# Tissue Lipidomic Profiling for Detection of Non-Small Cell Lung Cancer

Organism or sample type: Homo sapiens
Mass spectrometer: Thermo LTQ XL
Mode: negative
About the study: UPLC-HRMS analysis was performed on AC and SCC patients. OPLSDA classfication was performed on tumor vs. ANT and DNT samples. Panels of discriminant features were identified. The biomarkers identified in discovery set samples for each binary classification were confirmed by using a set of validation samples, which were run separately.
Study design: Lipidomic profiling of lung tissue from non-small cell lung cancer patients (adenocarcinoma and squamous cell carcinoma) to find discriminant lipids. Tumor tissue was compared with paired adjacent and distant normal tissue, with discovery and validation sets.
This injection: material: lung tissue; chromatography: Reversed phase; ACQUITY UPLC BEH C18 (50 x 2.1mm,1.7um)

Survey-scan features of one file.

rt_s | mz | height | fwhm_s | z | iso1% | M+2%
800 | 856.6640 | 2.0e5 | 13 | - | - | -
800 | 746.4962 | 1.9e5 | 11 | - | - | -
800 | 795.5737 | 1.6e5 | 30 | - | - | -
800 | 798.4685 | 1.5e5 | 7 | - | - | -
800 | 805.6398 | 1.3e5 | 25 | - | - | -
800 | 800.5821 | 1.3e5 | 23 | - | - | -
800 | 1151.8269 | 1.0e5 | 20 | - | - | -
800 | 769.5569 | 1.0e5 | 31 | - | - | -
800 | 646.6063 | 8.8e4 | 8 | - | - | -
802 | 870.6671 | 5.2e5 | 13 | - | - | -
802 | 661.5572 | 4.5e5 | 17 | - | - | -
802 | 848.6509 | 4.3e5 | 23 | - | - | -
802 | 1018.7327 | 4.1e5 | 18 | - | - | -
802 | 821.6315 | 3.8e5 | 20 | - | - | -
802 | 696.6151 | 3.2e5 | 17 | 1 | 63 | -
802 | 749.5337 | 2.9e5 | 17 | - | - | -
802 | 657.5664 | 2.5e5 | 20 | - | - | -
802 | 836.5438 | 1.7e5 | 24 | 1 | 66 | -
802 | 1185.7364 | 1.5e5 | 18 | - | - | -
802 | 865.5762 | 1.5e5 | 36 | - | - | -
802 | 817.6442 | 1.3e5 | 20 | - | - | -
802 | 890.6405 | 1.3e5 | 11 | - | - | -
802 | 959.5255 | 1.2e5 | 20 | 2 | 112 | -
803 | 786.5293 | 4.9e5 | 38 | - | - | -
803 | 838.5608 | 4.4e5 | 37 | - | - | -
803 | 1180.7925 | 3.1e5 | 10 | - | - | -
803 | 1171.7946 | 3.1e5 | 14 | - | - | -
803 | 748.5269 | 2.6e5 | 25 | - | - | -
803 | 214.4207 | 1.6e5 | 27 | - | - | -
803 | 919.6286 | 1.5e5 | 8 | - | - | -
803 | 771.5752 | 1.4e5 | 23 | - | - | -
803 | 940.6862 | 1.3e5 | 40 | - | - | -
803 | 738.5876 | 1.2e5 | 11 | - | - | -
803 | 710.6046 | 1.2e5 | 11 | - | - | -
803 | 862.5549 | 1.2e5 | 36 | - | - | -
803 | 702.5157 | 1.2e5 | 28 | - | - | -
803 | 214.6715 | 9.7e4 | 26 | - | - | -
803 | 951.6827 | 9.5e4 | 8 | - | - | -
803 | 733.6115 | 8.4e4 | 11 | - | - | -
803 | 762.5660 | 8.1e4 | 22 | - | - | -
803 | 785.6112 | 6.1e4 | 10 | - | - | -
804 | 722.5133 | 4.1e5 | 20 | 1 | 35 | -
804 | 874.6667 | 3.7e5 | 28 | - | - | -
804 | 670.5995 | 2.8e5 | 9 | 1 | 37 | -
804 | 747.5189 | 2.6e5 | 30 | - | - | -
804 | 1173.7766 | 1.8e5 | 17 | - | - | -
804 | 1182.7963 | 1.4e5 | 9 | - | - | -
804 | 918.6230 | 1.4e5 | 11 | - | - | -
804 | 339.2000 | 1.3e5 | 25 | - | - | -
804 | 932.6239 | 1.2e5 | 54 | - | - | -
804 | 134.0459 | 7.3e4 | 14 | - | - | -
805 | 804.5822 | 6.4e5 | 23 | 1 | 57 | -
805 | 743.5446 | 3.2e5 | 42 | - | - | -
805 | 743.6082 | 3.2e5 | 7 | 1 | 53 | 32
805 | 802.5612 | 3.1e5 | 17 | 1 | 37 | -
805 | 794.5710 | 3.0e5 | 21 | - | - | -
805 | 792.6148 | 2.5e5 | 17 | - | - | -
805 | 843.6598 | 2.5e5 | 24 | - | - | -
805 | 618.5830 | 2.4e5 | 11 | - | - | -
805 | 912.6714 | 2.0e5 | 11 | - | - | -
805 | 773.5134 | 1.7e5 | 16 | - | - | -
805 | 717.5273 | 1.5e5 | 21 | - | - | -
805 | 726.6259 | 1.3e5 | 24 | - | - | -
805 | 1185.3048 | 1.3e5 | 27 | - | - | -
805 | 902.7049 | 1.3e5 | 25 | - | - | -
805 | 1070.6773 | 1.2e5 | 8 | - | - | -
805 | 894.6635 | 1.0e5 | 22 | - | - | -
805 | 868.6462 | 9.4e4 | 36 | - | - | -
805 | 963.6756 | 8.6e4 | 11 | - | - | -
805 | 223.0619 | 8.0e4 | 14 | - | - | -
805 | 160.0506 | 7.2e4 | 22 | - | - | -
807 | 844.6492 | 5.8e5 | 10 | 1 | 50 | -
807 | 847.6467 | 4.8e5 | 21 | - | - | -
807 | 922.6573 | 4.3e5 | 7 | 1 | 42 | -
807 | 742.5761 | 4.2e5 | 12 | 1 | 51 | -
807 | 1154.7780 | 3.7e5 | 10 | 1 | 57 | 25
807 | 701.5361 | 3.4e5 | 42 | - | - | -
807 | 886.6556 | 2.9e5 | 17 | 1 | 45 | -
807 | 787.5335 | 2.6e5 | 34 | - | - | -
807 | 839.5638 | 2.3e5 | 42 | 1 | 85 | -
807 | 873.6715 | 2.1e5 | 14 | - | - | -
807 | 776.4544 | 1.5e5 | 11 | - | - | -
807 | 423.3270 | 9.7e4 | 10 | - | - | -
807 | 1152.8280 | 9.0e4 | 19 | - | - | -
807 | 688.5898 | 8.4e4 | 10 | - | - | -
807 | 583.5132 | 7.8e4 | 14 | - | - | -
808 | 716.6210 | 6.5e5 | 12 | 1 | 44 | -
808 | 848.6177 | 4.6e5 | 14 | 1 | 56 | -
808 | 726.5450 | 4.0e5 | 49 | 1 | 59 | -
808 | 810.5290 | 3.5e5 | 38 | - | - | -
808 | 662.5605 | 2.5e5 | 15 | - | - | -
808 | 861.5509 | 2.5e5 | 33 | - | - | -
808 | 792.5885 | 2.1e5 | 10 | - | - | -
808 | 747.5721 | 1.9e5 | 10 | - | - | -
808 | 790.5963 | 1.9e5 | 22 | - | - | -
808 | 782.6509 | 1.2e5 | 7 | - | - | -
808 | 147.0188 | 1.1e5 | 33 | - | - | -
808 | 611.5450 | 1.0e5 | 33 | - | - | -
809 | 818.6295 | 4.7e5 | 14 | 1 | 59 | -
809 | 793.6186 | 1.3e5 | 12 | - | - | -
